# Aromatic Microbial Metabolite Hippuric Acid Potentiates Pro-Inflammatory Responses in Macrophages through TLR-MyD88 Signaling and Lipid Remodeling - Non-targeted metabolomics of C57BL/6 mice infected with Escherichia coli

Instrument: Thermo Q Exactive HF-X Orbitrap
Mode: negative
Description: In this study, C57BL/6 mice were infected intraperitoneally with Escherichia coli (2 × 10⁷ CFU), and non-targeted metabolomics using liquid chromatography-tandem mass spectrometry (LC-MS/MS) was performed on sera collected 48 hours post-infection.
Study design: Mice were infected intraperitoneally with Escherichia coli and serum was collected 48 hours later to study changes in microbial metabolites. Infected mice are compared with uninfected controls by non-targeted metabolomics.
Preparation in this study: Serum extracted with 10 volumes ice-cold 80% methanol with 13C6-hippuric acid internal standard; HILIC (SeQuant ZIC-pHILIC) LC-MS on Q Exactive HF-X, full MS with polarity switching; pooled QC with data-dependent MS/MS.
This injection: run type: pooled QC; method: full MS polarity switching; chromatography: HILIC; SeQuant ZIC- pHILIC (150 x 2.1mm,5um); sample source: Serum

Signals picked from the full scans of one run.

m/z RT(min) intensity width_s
242.2209 2.65 2.0e5 28
391.2857 2.67 1.4e6 27
520.3414 2.67 8.7e5 38
213.0154 2.67 6.9e5 30
257.2400 2.67 6.3e5 29
248.0801 2.67 6.0e5 19
149.0094 2.67 5.8e5 21
271.2281 2.67 4.2e5 34
293.1759 2.67 3.1e5 28
361.2024 2.67 2.9e5 31
451.2467 2.67 2.7e5 26
347.7121 2.67 2.6e5 24
868.5685 2.67 2.0e5 19
605.3301 2.69 1.5e6 40
629.3302 2.69 1.3e6 39
512.2690 2.69 1.3e6 35
519.3291 2.69 9.4e5 38
458.2398 2.69 6.0e5 30
363.2179 2.69 4.1e5 21
598.3734 2.69 3.7e5 26
508.2594 2.69 3.1e5 16
845.5755 2.69 3.1e5 21
224.0281 2.69 2.8e5 28
479.2979 2.69 2.4e5 30
871.5918 2.69 2.4e5 12
160.9141 2.69 2.1e5 6
405.2649 2.71 1.0e6 20
154.0873 2.71 8.4e5 38
566.3259 2.71 7.8e5 41
586.3639 2.71 7.2e5 26
151.0400 2.71 5.1e5 25
135.0451 2.71 5.1e5 37
169.0176 2.71 4.8e5 13
435.2437 2.71 4.5e5 22
489.2821 2.71 4.3e5 8
493.3135 2.71 4.3e5 24
115.0036 2.71 4.3e5 13
171.0663 2.71 3.7e5 22
245.0073 2.71 3.2e5 25
240.0594 2.71 3.1e5 29
763.5620 2.71 3.0e5 11
297.1530 2.71 2.9e5 32
455.2205 2.71 2.8e5 46
339.2000 2.71 2.5e5 29
134.8946 2.71 2.4e5 8
182.0129 2.71 2.3e5 9
146.9083 2.71 2.0e5 8
190.0544 2.73 1.4e6 13
606.3432 2.73 9.1e5 40
115.9206 2.73 5.4e5 10
165.0557 2.73 5.1e5 30
139.0829 2.73 2.8e5 41
238.1086 2.73 2.6e5 24
137.0008 2.73 2.0e5 12
524.2788 2.74 3.3e6 29
500.2788 2.74 3.1e6 27
101.0244 2.74 2.5e6 16
115.0400 2.74 2.4e6 36
172.0979 2.74 1.8e6 32
570.3420 2.74 9.4e5 34
130.9441 2.74 7.9e5 12
602.3110 2.74 6.6e5 24
867.5607 2.74 4.1e5 29
68.9957 2.74 3.1e5 19
697.4824 2.74 3.0e5 27
528.2948 2.74 2.2e5 4
518.3256 2.76 4.1e6 36
628.3267 2.76 3.9e6 37
464.2785 2.76 3.5e6 28
463.2836 2.76 3.0e6 36
476.2786 2.76 2.7e6 24
522.3570 2.76 2.4e6 34
457.2365 2.76 2.3e6 39
78.9590 2.76 1.9e6 25
488.2787 2.76 1.8e6 31
461.2684 2.76 1.7e6 21
468.2496 2.76 1.6e6 36
452.2786 2.76 1.6e6 20
498.2900 2.76 1.5e6 30
492.3101 2.76 1.4e6 30
180.0193 2.76 1.3e6 28
480.3099 2.76 1.2e6 27
542.3259 2.76 1.0e6 34
206.0822 2.76 1.0e6 34
152.9958 2.76 9.9e5 22
156.0666 2.76 9.8e5 12
554.3106 2.76 9.4e5 26
483.2521 2.76 8.8e5 29
619.2899 2.76 8.4e5 18
478.2944 2.76 8.2e5 17
311.1688 2.76 7.6e5 28
490.2943 2.76 7.4e5 34
145.0504 2.76 7.3e5 12
496.2815 2.76 7.1e5 16
507.2519 2.76 6.8e5 34
407.2208 2.76 6.8e5 19
419.2572 2.76 6.7e5 26
196.0252 2.76 6.5e5 26
149.0607 2.76 6.5e5 27
484.2600 2.76 4.9e5 25
185.0819 2.76 4.9e5 19
125.0008 2.76 4.5e5 22
492.2498 2.76 4.4e5 28
594.3420 2.76 4.2e5 15
423.2521 2.76 3.4e5 30
157.0506 2.76 3.3e5 13
544.3417 2.76 3.1e5 13
578.3106 2.76 3.1e5 20
498.2631 2.76 2.9e5 24
283.1916 2.76 2.9e5 30
102.3102 2.76 2.8e5 17
349.0025 2.76 2.7e5 12
540.3104 2.76 2.5e5 11
163.0615 2.76 2.4e5 35
134.0611 2.78 2.6e6 4
125.0545 2.78 2.5e6 6
177.0227 2.78 2.4e6 6
255.1604 2.78 1.6e6 6
257.1760 2.78 1.2e6 8
147.0662 2.78 1.2e6 9
679.4049 2.78 1.1e6 4
337.0390 2.78 1.1e6 6
128.0842 2.78 1.0e6 7
309.1710 2.78 7.5e5 3
377.2700 2.78 6.7e5 19
303.1274 2.78 5.9e5 7
365.2335 2.78 5.5e5 19
273.0917 2.78 5.4e5 4
127.0496 2.78 5.1e5 9
415.1977 2.78 4.8e5 11
148.0404 2.78 4.2e5 8
269.1760 2.78 4.0e5 8
377.1972 2.78 3.9e5 24
281.1759 2.78 3.7e5 12
379.2129 2.78 3.4e5 8
406.2680 2.78 2.8e5 19
141.0113 2.78 2.7e5 22
512.2789 2.78 2.3e5 37
568.3626 2.78 2.3e5 22
87.0086 2.80 4.1e6 4
249.0881 2.80 4.0e6 4
309.1015 2.80 3.9e6 3
146.0281 2.80 3.8e6 4
188.0927 2.80 3.5e6 6
477.7391 2.80 2.9e6 4
201.1133 2.80 2.7e6 6
171.0564 2.80 2.3e6 4
125.0243 2.80 2.3e6 6
243.1602 2.80 2.2e6 3
167.0713 2.80 2.0e6 7
481.2365 2.80 2.0e6 43
423.0022 2.80 1.9e6 3
242.9829 2.80 1.6e6 4
127.0764 2.80 1.6e6 4
194.0492 2.80 1.5e6 4
253.1447 2.80 1.5e6 6
180.0337 2.80 1.4e6 3
229.0579 2.80 1.3e6 8
227.9972 2.80 1.3e6 3
130.0661 2.80 1.2e6 3
381.2284 2.80 1.0e6 6
525.2822 2.80 9.9e5 25
325.1844 2.80 8.0e5 84
353.0340 2.80 7.7e5 7
143.0349 2.80 7.4e5 7
186.1136 2.80 6.6e5 6
171.1027 2.80 6.5e5 31
530.2796 2.80 6.3e5 7
215.0926 2.80 6.0e5 6
291.1246 2.80 5.6e5 8
425.2314 2.80 5.4e5 8
173.0819 2.80 4.9e5 7
166.0511 2.80 4.8e5 8
820.5713 2.80 4.7e5 35
141.0921 2.80 4.7e5 36
540.3313 2.80 4.2e5 16
159.0662 2.80 4.1e5 25
201.0769 2.80 4.1e5 12
285.2072 2.80 3.9e5 17
550.3157 2.80 3.9e5 22
241.1446 2.80 3.9e5 12
127.0400 2.80 3.9e5 17
162.0230 2.80 3.7e5 8
152.0717 2.80 3.4e5 12
227.1289 2.80 3.3e5 11
99.0087 2.80 3.2e5 6
169.0870 2.80 3.1e5 26
161.0455 2.80 2.9e5 11
630.3322 2.80 2.9e5 19
281.2533 2.80 2.8e5 8
233.1031 2.80 2.7e5 6
443.1562 2.82 3.4e6 4
267.1239 2.82 2.3e6 4
241.0927 2.82 2.0e6 3
121.0764 2.82 1.4e6 6
215.0017 2.82 1.1e6 7
212.9995 2.82 8.4e5 6
229.1195 2.82 8.4e5 4
116.0504 2.82 8.2e5 3
469.1010 2.82 7.9e5 6
174.0561 2.82 7.4e5 6
279.9956 2.82 7.2e5 4
275.1040 2.82 6.7e5 3
113.0244 2.82 6.0e5 8
707.3359 2.82 5.7e5 4
423.2758 2.82 5.1e5 4
143.0713 2.82 4.4e5 31
111.0199 2.82 3.9e5 10
132.0453 2.82 3.8e5 7
155.0714 2.82 3.6e5 26
494.2655 2.82 3.5e5 27
199.0977 2.82 2.4e5 35
131.0359 2.82 2.4e5 10
160.0700 2.84 2.8e6 7
321.1472 2.84 2.5e6 4
241.0831 2.84 2.2e6 6
210.0442 2.84 1.5e6 6
103.0036 2.84 1.2e6 6
454.0930 2.84 1.1e6 3
241.1811 2.84 9.7e5 8
126.0389 2.84 8.4e5 6
122.0247 2.84 8.2e5 3
226.9870 2.84 6.2e5 4
80.9651 2.84 5.6e5 10
237.1133 2.84 5.0e5 6
208.1030 2.84 4.5e5 4
199.9969 2.84 3.9e5 9
113.0356 2.86 2.2e6 6
138.0560 2.86 9.1e5 6
175.0753 2.86 8.2e5 6
351.1578 2.86 5.0e5 6
277.1194 2.86 3.2e5 10
567.3289 2.86 2.4e5 12
170.0823 2.86 2.3e5 19
763.5617 2.86 2.2e5 10
431.2196 2.86 2.1e5 15
245.0073 2.86 2.1e5 7
528.2794 2.88 1.3e6 9
152.0546 2.88 5.5e5 4
404.1929 2.88 4.4e5 8
193.0618 2.88 4.2e5 7
271.1918 2.88 2.3e5 6
174.9871 2.88 2.2e5 8
208.0286 2.89 1.2e6 8
214.0847 2.89 1.0e6 9
75.0034 2.89 7.2e5 4
489.2821 2.89 3.2e5 15
87.2455 2.89 2.8e5 6
133.0583 2.89 2.7e5 7
220.0650 2.89 2.7e5 7
75.0199 2.89 2.0e5 8
153.0193 2.91 6.7e5 12
263.0596 2.91 6.0e5 9
167.0461 2.91 3.9e5 8
86.0248 2.91 3.7e5 8
193.0507 2.91 3.0e5 8
261.0882 2.91 2.6e5 6
271.1554 2.91 2.2e5 10
137.9866 2.91 2.2e5 38
481.3135 2.91 2.1e5 6
195.0332 2.93 1.6e6 9
630.3321 2.93 2.4e5 10
275.0888 2.95 7.7e5 7
229.1446 2.95 5.9e5 10
129.0305 2.95 4.3e5 9
114.0685 2.95 4.1e5 10
155.0019 2.95 3.4e5 11
460.2602 2.97 8.2e5 17
174.0772 2.97 3.1e5 8
378.2417 2.99 3.1e6 18
231.0775 2.99 8.2e5 8
381.1783 2.99 5.7e5 12
158.0611 2.99 5.1e5 9
82.9541 2.99 5.1e5 8
376.2260 2.99 4.4e5 17
124.0529 2.99 3.5e5 8
183.0678 2.99 3.0e5 10
295.1301 2.99 2.2e5 10
186.0560 3.01 5.7e5 9
205.1598 3.01 2.3e5 31
101.0244 3.02 2.3e6 12
73.0295 3.02 1.8e6 24
179.0350 3.06 2.8e6 6
417.1194 3.06 1.1e6 13
215.1038 3.06 8.8e5 10
172.9578 3.06 4.8e5 4
197.0316 3.06 4.7e5 15
254.0705 3.06 3.4e5 11
207.0951 3.06 3.2e5 9
180.0336 3.08 4.3e5 18
101.0607 3.10 1.9e6 9
380.2573 3.10 7.5e5 25
160.0615 3.10 2.8e5 12
146.0611 3.10 2.2e5 11
76.0121 3.12 2.6e6 18
190.0510 3.12 1.3e6 10
75.0033 3.14 4.3e5 4
210.0884 3.14 3.2e5 15
84.0091 3.16 1.6e6 36
75.0134 3.16 2.8e5 9
293.0781 3.16 2.2e5 12
130.0509 3.17 2.4e6 16
129.0193 3.17 2.2e6 26
166.0178 3.17 1.5e6 3
95.9801 3.17 6.8e5 67
169.9989 3.17 3.4e5 9
165.0193 3.17 2.6e5 25
115.0036 3.17 2.4e5 18
106.0423 3.17 2.1e5 9
105.0556 3.17 2.0e5 33
168.9994 3.19 3.5e6 10
111.0199 3.19 2.6e6 3
107.0502 3.19 7.7e5 16
150.9888 3.19 6.7e5 8
170.9968 3.19 5.9e5 33
147.0662 3.23 4.7e5 19
197.0315 3.23 4.1e5 6
154.0370 3.23 3.0e5 41
168.0501 3.25 4.2e5 52
116.9284 3.25 4.1e5 41
223.0806 3.25 2.8e5 11
138.0196 3.27 3.2e6 127
91.0220 3.27 3.1e6 25
88.0404 3.27 4.8e5 18
153.0192 3.27 3.3e5 10
290.0631 3.27 2.6e5 11
263.0442 3.27 2.1e5 11
101.0607 3.29 2.0e6 66
460.2602 3.29 3.5e5 8
222.0772 3.31 2.2e6 12
75.0100 3.31 7.6e5 15
227.0674 3.31 7.6e5 12
394.0926 3.31 4.3e5 13
215.0733 3.32 1.3e6 11
149.0454 3.32 2.7e5 9
221.0303 3.34 7.9e5 16
112.0232 3.34 6.6e5 13
146.0822 3.34 3.8e5 16
214.0770 3.34 3.3e5 11
385.1289 3.34 2.2e5 11
168.0137 3.36 7.8e5 16
167.0212 3.38 7.9e5 13
117.0192 3.38 6.1e5 15
252.0878 3.38 2.8e5 7
339.2000 3.38 2.2e5 19
322.0772 3.40 2.2e5 13
247.0631 3.42 3.9e5 10
103.0463 3.42 3.2e5 13
133.0505 3.42 3.0e5 25
243.1351 3.42 2.7e5 26
218.9968 3.42 2.5e5 8
200.0612 3.44 2.6e6 13
103.0426 3.44 7.1e5 19
103.0314 3.44 6.0e5 11
171.0523 3.44 2.6e5 8
198.9543 3.44 2.1e5 12
319.0479 3.45 5.4e5 13
103.0440 3.45 5.2e5 15
210.0442 3.45 5.0e5 15
169.0618 3.51 3.3e5 8
88.7803 3.53 1.4e6 9
165.0557 3.53 6.7e5 13
281.0990 3.53 3.2e5 11
197.0316 3.53 3.1e5 16
500.2788 3.55 2.9e5 6
316.1209 3.57 5.5e5 20
261.0439 3.59 1.1e6 16
221.0123 3.60 3.1e6 3
126.9049 3.62 3.7e6 12
89.0114 3.64 1.6e6 11
88.0124 3.64 4.8e5 10
89.0281 3.66 4.0e6 15
89.0193 3.66 3.7e6 13
289.0373 3.68 5.3e5 25
196.0285 3.70 9.7e5 10
189.0462 3.70 9.7e5 19
167.0576 3.70 7.0e5 21
179.0561 3.72 1.7e6 12
89.2695 3.72 1.5e6 21
174.0560 3.72 5.4e5 12
263.0232 3.73 7.1e5 10
144.0665 3.73 4.2e5 11
202.0510 3.73 3.2e5 16
71.0138 3.75 1.7e6 19
160.0614 3.75 1.5e6 16
115.0207 3.75 8.2e5 30
92.0320 3.75 6.5e5 6
270.9755 3.77 6.1e5 20
288.9861 3.77 5.6e5 13
255.0888 3.77 2.7e5 16
89.0313 3.81 3.6e6 4
147.0662 3.81 7.5e5 11
100.9856 3.81 3.8e5 47
114.0242 3.81 2.9e5 7
135.0451 3.83 5.6e5 9
163.0400 3.83 4.2e5 11
421.6987 3.83 3.8e5 17
89.0091 3.85 1.0e6 8
279.0681 3.85 7.0e5 11
88.0122 3.85 3.3e5 18
